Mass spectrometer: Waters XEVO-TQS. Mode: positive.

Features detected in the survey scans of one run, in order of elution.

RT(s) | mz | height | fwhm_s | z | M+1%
154 | 278.912 | 2.7e6 | 56 | - | -
155 | 214.837 | 1.6e7 | 15 | - | -
155 | 214.774 | 1.3e7 | 15 | - | -
155 | 214.900 | 1.2e7 | 20 | - | -
155 | 214.521 | 6.4e6 | 19 | - | -
155 | 91.431 | 3.0e6 | 22 | - | -
155 | 215.469 | 3.0e6 | 23 | - | -
155 | 157.277 | 2.8e6 | 37 | - | -
155 | 115.214 | 2.6e6 | 30 | - | -
155 | 155.822 | 2.5e6 | 22 | - | -
155 | 159.870 | 2.2e6 | 8 | - | -
156 | 214.647 | 9.6e6 | 19 | - | -
156 | 171.066 | 3.4e6 | 30 | - | -
156 | 102.247 | 3.4e6 | 23 | - | -
156 | 114.771 | 3.1e6 | 22 | - | -
156 | 143.551 | 2.6e6 | 16 | - | -
156 | 101.741 | 2.5e6 | 12 | - | -
156 | 143.488 | 2.5e6 | 21 | - | -
157 | 143.994 | 2.8e6 | 12 | - | -
157 | 91.178 | 2.7e6 | 27 | - | -
157 | 69.482 | 2.4e6 | 13 | - | -
157 | 148.738 | 2.3e6 | 12 | - | -
157 | 170.560 | 2.3e6 | 12 | - | -
158 | 187.132 | 4.5e6 | 21 | - | -
158 | 171.003 | 4.3e6 | 59 | - | -
158 | 140.325 | 2.5e6 | 16 | - | -
158 | 170.623 | 2.4e6 | 11 | - | -
158 | 141.021 | 2.3e6 | 11 | - | -
159 | 214.710 | 1.2e7 | 14 | - | -
159 | 215.027 | 1.1e7 | 24 | - | -
159 | 89.849 | 5.5e6 | 5 | - | -
159 | 156.708 | 3.8e6 | 51 | - | -
159 | 69.988 | 3.4e6 | 13 | - | -
159 | 184.855 | 3.1e6 | 26 | - | -
159 | 171.129 | 2.5e6 | 11 | - | -
159 | 61.259 | 2.3e6 | 11 | - | -
160 | 239.126 | 3.1e6 | 9 | - | -
160 | 138.491 | 3.0e6 | 10 | - | -
160 | 114.644 | 3.0e6 | 10 | - | -
160 | 139.187 | 3.0e6 | 39 | - | -
160 | 139.123 | 2.9e6 | 35 | - | -
160 | 239.253 | 2.7e6 | 10 | - | -
160 | 91.684 | 2.5e6 | 9 | - | -
160 | 251.777 | 2.4e6 | 11 | - | -
162 | 157.087 | 4.1e6 | 31 | - | -
162 | 186.373 | 3.5e6 | 15 | - | -
162 | 239.189 | 3.2e6 | 9 | - | -
162 | 239.063 | 3.2e6 | 23 | - | -
162 | 84.726 | 3.0e6 | 14 | - | -
162 | 216.988 | 2.9e6 | 27 | - | -
162 | 115.720 | 2.4e6 | 16 | - | -
162 | 209.271 | 2.4e6 | 8 | - | -
163 | 171.192 | 3.3e6 | 35 | - | -
163 | 278.975 | 2.9e6 | 33 | - | -
163 | 170.876 | 2.6e6 | 39 | - | -
163 | 180.807 | 2.5e6 | 8 | - | -
163 | 170.686 | 2.3e6 | 17 | - | -
163 | 238.683 | 2.3e6 | 10 | - | -
164 | 199.846 | 2.7e6 | 46 | - | -
164 | 200.921 | 2.6e6 | 12 | - | -
164 | 185.045 | 2.5e6 | 16 | - | -
164 | 81.879 | 2.5e6 | 12 | - | -
164 | 155.949 | 2.4e6 | 10 | - | -
164 | 84.916 | 2.3e6 | 10 | - | -
165 | 91.051 | 3.1e6 | 15 | - | -
165 | 238.746 | 3.1e6 | 21 | - | -
165 | 200.099 | 3.0e6 | 36 | - | -
165 | 200.036 | 3.0e6 | 38 | - | -
165 | 199.466 | 2.9e6 | 9 | - | -
165 | 171.319 | 2.8e6 | 20 | - | -
165 | 170.750 | 2.2e6 | 15 | - | -
166 | 145.259 | 3.0e6 | 17 | - | -
166 | 140.388 | 2.6e6 | 20 | - | -
166 | 184.918 | 2.6e6 | 26 | - | -
166 | 142.476 | 2.4e6 | 35 | - | -
166 | 148.801 | 2.3e6 | 9 | - | -
167 | 61.006 | 3.3e6 | 43 | - | -
167 | 216.861 | 2.5e6 | 40 | - | -
167 | 110.596 | 2.4e6 | 8 | - | -
167 | 91.241 | 2.4e6 | 12 | - | -
167 | 156.391 | 2.3e6 | 11 | - | -
168 | 60.943 | 3.4e6 | 36 | - | -
168 | 135.771 | 3.1e6 | 11 | - | -
168 | 69.861 | 3.1e6 | 20 | - | -
168 | 138.744 | 2.9e6 | 47 | - | -
168 | 278.596 | 2.4e6 | 12 | - | -
168 | 111.039 | 2.3e6 | 9 | - | -
169 | 88.900 | 4.9e6 | 27 | - | -
170 | 199.593 | 3.4e6 | 24 | - | -
170 | 217.114 | 2.9e6 | 5 | - | -
170 | 159.997 | 2.4e6 | 12 | - | -
170 | 110.849 | 2.3e6 | 9 | - | -
171 | 250.891 | 3.4e6 | 10 | - | -
171 | 200.162 | 3.3e6 | 5 | - | -
171 | 166.448 | 2.6e6 | 20 | - | -
173 | 143.741 | 4.1e6 | 68 | - | -
173 | 167.144 | 3.0e6 | 23 | - | -
173 | 200.985 | 2.6e6 | 10 | - | -
173 | 238.936 | 2.4e6 | 9 | - | -
173 | 155.822 | 2.3e6 | 33 | - | -
